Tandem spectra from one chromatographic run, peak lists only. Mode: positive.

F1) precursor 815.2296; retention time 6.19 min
[
- {133.9730, 209}
- {133.9891, 155}
- {221.1834, 204}
- {271.1566, 257}
- {275.1069, 175}
- {301.2232, 121}
- {316.0437, 141}
- {327.1866, 165}
- {337.1177, 184}
- {359.1433, 155}
- {365.1845, 136}
- {371.1531, 252}
- {372.1662, 204}
- {377.8936, 233}
- {385.1789, 150}
- {387.1305, 204}
- {392.8925, 141}
- {419.8461, 175}
- {460.0363, 204}
- {463.2949, 116}
- {464.2507, 165}
- {495.2943, 233}
- {496.7615, 121}
- {507.1420, 170}
- {507.2899, 150}
- {537.4028, 999}
- {538.3917, 116}
- {539.4202, 189}
- {567.1152, 165}
- {607.1904, 131}
- {619.7308, 160}
- {729.4456, 131}
- {776.4171, 126}
- {788.7382, 116}
- {794.6069, 247}
- {812.8939, 131}
]

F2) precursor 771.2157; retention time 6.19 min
[
- {156.0745, 757}
- {204.9894, 806}
- {243.0023, 870}
- {243.1078, 628}
- {287.1463, 580}
- {288.9230, 709}
- {323.2278, 419}
- {331.1694, 661}
- {338.8118, 500}
- {352.8908, 532}
- {371.1648, 870}
- {372.1695, 516}
- {383.1815, 725}
- {394.8834, 725}
- {403.2445, 645}
- {403.3404, 612}
- {419.2346, 548}
- {431.2101, 628}
- {441.1610, 677}
- {479.2242, 435}
- {507.2810, 451}
- {508.2901, 435}
- {509.1969, 435}
- {509.2732, 435}
- {513.2063, 596}
- {537.3978, 999}
- {538.4070, 548}
- {539.3989, 483}
- {561.1684, 596}
- {650.1094, 419}
- {685.3613, 612}
- {686.3829, 548}
- {694.0168, 387}
- {719.3482, 403}
- {736.3746, 532}
- {763.6098, 387}
]

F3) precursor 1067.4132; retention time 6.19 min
[
- {133.9776, 351}
- {158.9670, 500}
- {223.9179, 330}
- {276.8626, 670}
- {279.2155, 436}
- {288.9331, 372}
- {345.1791, 287}
- {365.0133, 319}
- {371.1559, 298}
- {372.1902, 595}
- {373.1652, 372}
- {435.2158, 298}
- {475.1721, 436}
- {484.7910, 340}
- {514.1671, 446}
- {537.3809, 330}
- {538.3732, 340}
- {538.4226, 404}
- {539.9167, 330}
- {548.2731, 393}
- {553.3658, 999}
- {554.1654, 500}
- {554.3961, 425}
- {556.7922, 414}
- {592.6055, 330}
- {617.7753, 436}
- {630.7939, 330}
- {651.9528, 340}
- {688.8828, 425}
- {719.3429, 266}
- {720.3361, 244}
- {721.3300, 287}
- {781.1492, 351}
- {848.3173, 351}
- {884.9401, 457}
- {934.7147, 404}
]

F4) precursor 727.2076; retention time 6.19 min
[
- {128.9551, 517}
- {186.0839, 574}
- {204.0586, 505}
- {216.0981, 333}
- {227.1233, 425}
- {259.1276, 482}
- {284.9280, 413}
- {287.1479, 367}
- {352.1546, 413}
- {354.1669, 310}
- {364.0443, 287}
- {371.1611, 769}
- {375.1979, 402}
- {376.1971, 390}
- {379.1017, 379}
- {381.1933, 999}
- {385.1711, 551}
- {387.0757, 390}
- {388.1454, 379}
- {399.1911, 425}
- {401.1530, 540}
- {463.2692, 425}
- {532.6851, 597}
- {533.2181, 494}
- {554.4512, 413}
- {581.1113, 517}
- {600.0805, 413}
- {606.2876, 321}
- {609.1340, 299}
- {625.1083, 356}
- {628.9458, 471}
- {641.3405, 402}
- {641.3860, 356}
- {647.0784, 299}
- {659.1736, 494}
- {724.9962, 436}
]

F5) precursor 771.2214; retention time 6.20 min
[
- {95.0140, 361}
- {169.0880, 314}
- {170.9617, 371}
- {176.1319, 400}
- {199.1024, 457}
- {257.1369, 400}
- {274.9783, 361}
- {287.1464, 447}
- {302.1567, 504}
- {303.1331, 371}
- {303.9202, 323}
- {317.1382, 390}
- {331.1854, 457}
- {365.1542, 342}
- {371.1552, 628}
- {419.1940, 323}
- {419.2267, 352}
- {437.1780, 390}
- {439.2070, 371}
- {447.1845, 419}
- {463.2480, 352}
- {472.3436, 419}
- {536.0762, 333}
- {537.3997, 761}
- {538.4428, 381}
- {547.0717, 342}
- {573.1031, 342}
- {660.7794, 333}
- {685.3694, 599}
- {686.3637, 999}
- {687.6613, 400}
- {699.4229, 400}
- {751.4440, 342}
- {761.3295, 390}
- {765.0573, 333}
- {768.5328, 361}
]

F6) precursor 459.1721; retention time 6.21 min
[
- {109.0648, 957}
- {110.9351, 562}
- {141.9650, 749}
- {177.1292, 937}
- {199.1053, 645}
- {244.2823, 916}
- {281.0078, 895}
- {284.0286, 916}
- {346.0155, 749}
- {371.1688, 833}
- {373.1538, 520}
- {391.1904, 895}
- {397.0935, 729}
- {399.1864, 437}
- {403.1008, 999}
- {419.1696, 291}
- {456.3245, 583}
]

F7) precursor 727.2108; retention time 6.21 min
[
- {121.0675, 636}
- {132.0816, 485}
- {186.0867, 439}
- {192.9582, 545}
- {215.1192, 560}
- {220.9852, 469}
- {259.1085, 757}
- {292.2548, 636}
- {313.2232, 590}
- {325.1559, 636}
- {347.1716, 545}
- {361.1794, 515}
- {371.1535, 454}
- {371.1803, 666}
- {373.1538, 712}
- {375.2136, 515}
- {409.8741, 515}
- {435.2202, 802}
- {459.0638, 560}
- {463.2394, 848}
- {475.1854, 424}
- {479.2636, 666}
- {484.1604, 500}
- {507.2498, 575}
- {507.2999, 606}
- {538.4290, 454}
- {597.7283, 636}
- {638.2994, 439}
- {641.3470, 999}
- {642.3680, 560}
- {644.0648, 469}
- {655.3522, 485}
- {714.7439, 817}
- {721.4533, 439}
- {723.3041, 485}
- {724.5036, 485}
]

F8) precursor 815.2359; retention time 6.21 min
[
- {156.9510, 312}
- {184.0696, 406}
- {210.9651, 234}
- {223.9299, 289}
- {296.0882, 234}
- {302.7555, 164}
- {303.1227, 265}
- {314.3337, 180}
- {327.1939, 281}
- {336.1319, 367}
- {339.7614, 242}
- {371.1591, 258}
- {373.0347, 359}
- {397.6609, 289}
- {400.3364, 187}
- {404.8890, 195}
- {422.2517, 250}
- {439.1319, 265}
- {533.5402, 180}
- {537.3911, 999}
- {537.4902, 336}
- {537.5610, 187}
- {537.6810, 312}
- {538.3996, 687}
- {539.4062, 585}
- {544.9928, 250}
- {553.3976, 234}
- {556.9099, 164}
- {559.0490, 172}
- {573.9992, 273}
- {597.0521, 328}
- {641.4662, 242}
- {660.7692, 250}
- {677.6823, 234}
- {727.4530, 180}
- {813.5356, 375}
]

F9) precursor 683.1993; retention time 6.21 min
[
- {137.0638, 633}
- {166.9184, 549}
- {168.0647, 549}
- {172.0956, 464}
- {184.1128, 760}
- {188.0658, 521}
- {228.1310, 943}
- {230.1180, 802}
- {235.2195, 619}
- {236.8860, 394}
- {271.1010, 788}
- {302.6828, 690}
- {326.9240, 563}
- {331.1668, 718}
- {345.9304, 479}
- {346.1599, 436}
- {357.1332, 760}
- {371.1599, 845}
- {371.1918, 774}
- {371.2263, 479}
- {391.2000, 493}
- {392.2539, 577}
- {419.2063, 422}
- {419.2470, 563}
- {437.8233, 493}
- {531.7029, 521}
- {537.3799, 493}
- {537.4071, 999}
- {538.4105, 591}
- {547.0577, 676}
- {563.8356, 408}
- {597.3161, 647}
- {599.3254, 633}
- {638.1285, 563}
- {650.7036, 633}
- {672.4956, 450}
]

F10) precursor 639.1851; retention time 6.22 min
[
- {133.9823, 646}
- {155.0741, 569}
- {156.0696, 523}
- {175.8705, 830}
- {177.1080, 599}
- {184.1074, 492}
- {186.0867, 569}
- {214.1162, 646}
- {234.9936, 569}
- {244.1019, 784}
- {271.1501, 707}
- {283.2658, 492}
- {289.1532, 615}
- {301.1549, 400}
- {303.1539, 492}
- {315.1953, 538}
- {329.1842, 815}
- {337.0630, 507}
- {347.1716, 615}
- {361.2399, 554}
- {371.1632, 938}
- {371.9131, 461}
- {391.1904, 492}
- {414.9060, 461}
- {426.8570, 431}
- {430.2679, 554}
- {470.7445, 369}
- {485.1901, 722}
- {511.1931, 431}
- {531.5285, 476}
- {537.4015, 999}
- {546.3085, 384}
- {599.3542, 523}
- {608.3241, 630}
- {635.4164, 400}
- {637.3387, 569}
]

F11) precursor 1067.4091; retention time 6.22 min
[
- {252.7312, 422}
- {292.9016, 381}
- {313.1831, 422}
- {318.8275, 443}
- {328.1306, 360}
- {353.1976, 381}
- {355.1603, 330}
- {475.0986, 340}
- {483.8276, 330}
- {489.1261, 299}
- {527.1738, 474}
- {539.3935, 360}
- {543.0710, 340}
- {551.4235, 381}
- {552.4850, 371}
- {553.1167, 299}
- {553.3766, 999}
- {554.3793, 350}
- {555.3470, 453}
- {555.3826, 330}
- {571.8698, 453}
- {573.0984, 371}
- {593.3085, 360}
- {601.0905, 391}
- {632.7002, 360}
- {662.9915, 350}
- {672.3412, 587}
- {723.0740, 299}
- {751.8805, 319}
- {779.1205, 360}
- {829.3076, 433}
- {832.3595, 371}
- {892.1249, 463}
- {935.3177, 360}
- {953.3845, 556}
- {1056.0742, 330}
]

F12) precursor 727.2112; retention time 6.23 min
[
- {110.0375, 371}
- {112.0571, 336}
- {141.0523, 345}
- {148.1174, 336}
- {156.0719, 486}
- {183.0931, 407}
- {188.0792, 398}
- {200.8725, 389}
- {215.0907, 398}
- {218.0950, 460}
- {262.0994, 371}
- {265.9577, 540}
- {272.1470, 336}
- {275.9492, 301}
- {287.1528, 345}
- {289.1630, 318}
- {298.9888, 416}
- {328.2564, 345}
- {341.8332, 363}
- {347.1711, 398}
- {399.1754, 407}
- {463.2583, 646}
- {472.7107, 398}
- {479.2674, 318}
- {500.0943, 318}
- {505.9501, 309}
- {514.4601, 327}
- {531.1057, 345}
- {537.3980, 309}
- {553.8605, 363}
- {560.5834, 363}
- {579.2509, 451}
- {641.3525, 999}
- {648.3087, 318}
- {698.0121, 371}
- {709.4002, 451}
]

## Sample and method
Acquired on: maXis
Preparation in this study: Compounds diluted from 10 mM DMSO stock into methanol to 10 µM; Kinetex C18 column, 7 min water-acetonitrile gradient with 0.1% formic acid, Bruker maXis qTOF, positive ESI, data-dependent MS/MS.
Sample: run type: standard; method: Bruker maXis qTOF, C18, positive ESI, data-dependent MS/MS; extract: methanol
Title: Pretwick Phytochemical Library (NIH)
Accession: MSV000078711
